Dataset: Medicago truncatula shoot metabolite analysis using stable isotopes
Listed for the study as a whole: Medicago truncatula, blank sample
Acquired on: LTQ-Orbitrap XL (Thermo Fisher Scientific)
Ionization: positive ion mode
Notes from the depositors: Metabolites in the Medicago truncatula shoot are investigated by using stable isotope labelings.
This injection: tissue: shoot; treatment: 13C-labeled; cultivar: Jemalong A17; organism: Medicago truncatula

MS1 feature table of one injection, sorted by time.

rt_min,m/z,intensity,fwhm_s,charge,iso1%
14.29,355.185,1.9e5,8,-,-
14.29,348.162,1.5e5,8,-,-
14.29,349.165,1.5e5,8,-,-
14.29,347.158,1.5e5,8,-,-
14.29,346.155,1.3e5,8,-,-
14.36,461.170,1.6e5,11,1,32
14.39,310.138,2.3e5,11,-,-
14.43,332.211,4.2e5,11,-,-
14.43,158.081,3.1e5,11,-,-
14.43,311.142,2.9e5,11,1,34
14.43,158.058,2.8e5,11,-,-
14.43,157.054,2.8e5,11,-,-
14.43,306.186,2.0e5,11,-,-
14.43,278.119,2.0e5,9,-,-
14.43,331.207,1.9e5,11,-,-
14.43,305.183,1.9e5,11,-,-
14.43,100.112,1.8e5,11,-,-
14.43,277.115,1.7e5,11,-,-
14.43,328.197,1.7e5,11,-,-
14.43,159.085,1.5e5,9,-,-
14.43,326.155,1.4e5,9,1,34
14.43,156.051,1.3e5,11,-,-
14.43,309.135,1.3e5,11,-,-
14.43,279.122,1.2e5,9,-,-
14.50,259.149,2.8e5,13,1,5
14.50,258.145,2.3e5,13,-,-
14.61,264.101,1.3e5,11,1,25
14.76,324.154,1.2e5,9,-,-
14.76,325.157,1.2e5,9,-,-
14.80,144.048,3.8e5,7,1,7
14.84,166.087,5.7e5,9,1,8
14.84,304.207,5.4e5,9,1,6
14.84,259.149,3.6e5,9,-,-
14.84,303.203,3.6e5,9,-,-
14.84,258.145,2.6e5,9,-,-
14.84,281.131,2.5e5,11,1,5
14.84,276.175,2.4e5,9,-,-
14.84,280.127,1.8e5,9,-,-
14.84,302.200,1.6e5,9,-,-
14.84,275.172,1.6e5,11,-,-
14.84,323.119,1.4e5,11,-,-
14.87,328.134,4.1e5,11,-,-
14.87,334.154,3.0e5,11,-,-
14.87,102.034,2.8e5,46,-,-
14.87,327.131,1.3e5,9,-,-
14.87,333.151,1.2e5,11,-,-
14.98,313.151,4.7e5,11,-,-
14.98,319.110,4.2e5,11,-,-
14.98,318.107,2.6e5,11,-,-
14.98,312.148,2.3e5,11,-,-
14.98,111.044,2.0e5,11,-,-
14.98,342.186,1.9e5,9,-,-
14.98,317.103,1.2e5,11,-,-
14.98,279.118,1.2e5,9,-,-
15.06,102.034,2.8e5,11,-,-
15.09,167.013,3.6e5,55,-,-
15.09,125.986,3.1e5,38,-,-
15.17,348.148,1.6e5,9,-,-
15.17,184.003,1.2e5,62,-,-
15.21,174.113,4.4e5,7,-,-
15.24,120.081,1.8e5,6,-,-
15.27,195.088,6.3e5,27,-,-
15.27,127.104,4.5e5,5,-,-
15.27,126.101,3.8e5,5,-,-
15.29,427.250,3.2e5,9,-,-
15.29,325.157,3.1e5,19,1,6
15.29,324.154,2.7e5,19,-,-
15.29,319.110,1.7e5,9,-,-
15.29,323.150,1.4e5,19,-,-
15.32,581.323,2.8e5,7,-,-
15.32,426.247,2.5e5,9,-,-
15.32,428.254,2.1e5,9,1,16
15.32,425.243,1.5e5,9,-,-
15.32,431.202,1.3e5,7,-,-
15.34,123.091,2.9e5,8,-,-
15.34,582.327,2.6e5,7,-,-
15.34,583.330,2.4e5,7,1,57
15.34,580.320,1.9e5,7,-,-
15.34,575.303,1.6e5,7,-,-
15.34,574.300,1.4e5,8,-,-
15.34,576.306,1.4e5,7,-,-
15.34,175.111,1.3e5,8,-,-
15.34,175.112,1.3e5,8,-,-
15.34,579.316,1.3e5,7,-,-
15.36,124.094,6.7e5,8,1,2
15.36,345.070,3.2e5,10,1,12
15.36,137.074,2.9e5,491,-,-
15.36,488.167,2.6e5,7,1,33
15.36,496.194,2.3e5,9,-,-
15.36,495.191,2.1e5,9,-,-
15.36,497.198,1.9e5,9,1,21
15.36,494.188,1.5e5,9,-,-
15.39,475.233,3.0e5,7,-,-
15.39,476.236,2.7e5,7,-,-
15.39,477.239,2.5e5,7,-,-
15.39,474.229,2.5e5,7,-,-
15.39,473.226,1.8e5,9,-,-
15.39,478.243,1.6e5,7,-,-
15.39,471.219,1.5e5,7,-,-
15.39,472.223,1.4e5,7,-,-
15.39,467.206,1.3e5,7,-,-
15.41,469.212,2.2e5,7,-,-
15.41,468.209,1.8e5,7,-,-
15.41,470.216,1.5e5,7,-,-
15.44,382.171,1.9e5,8,-,-
15.44,324.108,1.8e5,10,-,-
15.44,323.105,1.2e5,10,-,-
15.46,320.156,6.6e5,8,-,-
15.46,321.160,6.2e5,8,-,-
15.46,319.153,5.5e5,8,-,-
15.46,322.163,4.1e5,8,-,-
15.46,318.150,3.8e5,8,-,-
15.46,474.212,3.8e5,8,-,-
15.46,473.208,3.3e5,8,-,-
15.46,475.215,3.1e5,8,1,51
15.46,323.166,2.6e5,8,-,-
15.46,325.112,2.3e5,10,-,-
15.46,326.115,2.2e5,10,-,-
15.46,317.146,2.1e5,8,-,-
15.46,472.205,2.1e5,7,-,-
15.46,340.170,1.6e5,8,-,-
15.46,327.118,1.5e5,8,-,-
15.46,348.233,1.3e5,12,-,-
15.56,202.099,2.0e5,6,-,-
15.56,230.139,1.8e5,10,-,-
15.56,243.183,1.3e5,10,-,-
15.59,201.095,4.1e5,10,-,-
15.59,207.116,2.6e5,10,-,-
15.59,204.105,2.5e5,8,-,-
15.59,206.112,2.5e5,8,-,-
15.59,203.102,2.4e5,10,-,-
15.59,208.119,2.2e5,8,-,-
15.59,205.109,2.1e5,10,-,-
15.59,222.074,1.8e5,10,-,-
15.59,209.122,1.3e5,8,-,-
15.62,240.181,3.6e5,12,1,11
15.62,195.123,1.9e5,14,1,10
15.62,525.245,1.2e5,10,-,-
15.66,237.087,2.3e5,10,-,-
15.70,102.034,3.0e5,38,-,-
15.70,396.156,1.4e5,9,-,-
15.70,354.172,1.2e5,9,-,-
15.73,323.119,4.1e5,11,1,8
15.73,126.055,1.7e5,11,-,-
15.77,195.088,6.0e5,79,-,-
15.77,322.116,2.8e5,11,-,-
15.80,377.133,2.7e5,8,1,35
15.80,358.161,1.9e5,10,-,-
15.80,367.191,1.9e5,10,-,-
15.80,360.167,1.8e5,8,-,-
15.80,359.164,1.8e5,10,-,-
15.80,366.187,1.8e5,8,-,-
15.80,364.181,1.8e5,8,-,-
15.80,369.197,1.7e5,10,-,-
15.80,368.194,1.7e5,10,-,-
15.80,362.174,1.7e5,8,-,-
15.80,365.184,1.6e5,8,-,-
15.80,361.171,1.6e5,10,-,-
15.80,363.177,1.5e5,8,-,-
15.84,406.239,2.7e5,8,1,7
15.84,405.235,2.0e5,9,-,-
15.87,400.128,5.0e5,7,-,-
15.87,399.125,3.6e5,9,-,-
15.87,307.093,1.6e5,17,-,-
15.87,398.122,1.2e5,7,-,-
15.90,225.135,6.4e5,9,-,-
15.90,224.132,6.0e5,9,-,-
15.90,223.128,4.5e5,9,-,-
15.90,222.125,2.8e5,9,-,-
15.90,250.127,1.8e5,7,-,-
15.90,242.100,1.6e5,11,-,-
15.90,310.103,1.5e5,17,1,11
15.90,308.096,1.4e5,17,-,-
15.90,346.182,1.3e5,9,-,-
15.90,249.124,1.3e5,7,-,-
15.90,347.186,1.2e5,9,-,-
15.90,325.157,1.2e5,9,-,-
15.90,248.120,1.2e5,7,-,-
15.93,309.100,1.3e5,17,-,-
15.99,125.108,1.2e5,43,-,-
16.01,295.197,6.0e5,9,-,-
16.01,291.184,4.6e5,9,-,-
16.01,290.180,2.0e5,9,-,-
16.08,416.374,1.2e5,130,-,-
16.15,224.095,3.1e5,10,-,-
16.15,223.092,2.1e5,10,-,-
16.22,261.626,5.4e5,8,-,-
16.22,264.132,5.0e5,8,-,-
16.22,261.124,4.0e5,8,-,-
16.22,382.197,3.6e5,8,-,-
16.22,262.127,3.2e5,8,-,-
16.22,260.180,3.0e5,8,-,-
16.22,382.699,3.0e5,8,-,-
16.22,381.696,2.9e5,8,-,-
16.22,169.081,2.8e5,11,-,-
16.22,182.081,2.7e5,11,-,-
16.22,327.106,2.5e5,13,-,-
16.22,263.129,2.2e5,8,-,-
16.22,260.622,2.2e5,8,-,-
16.22,259.177,2.2e5,8,-,-
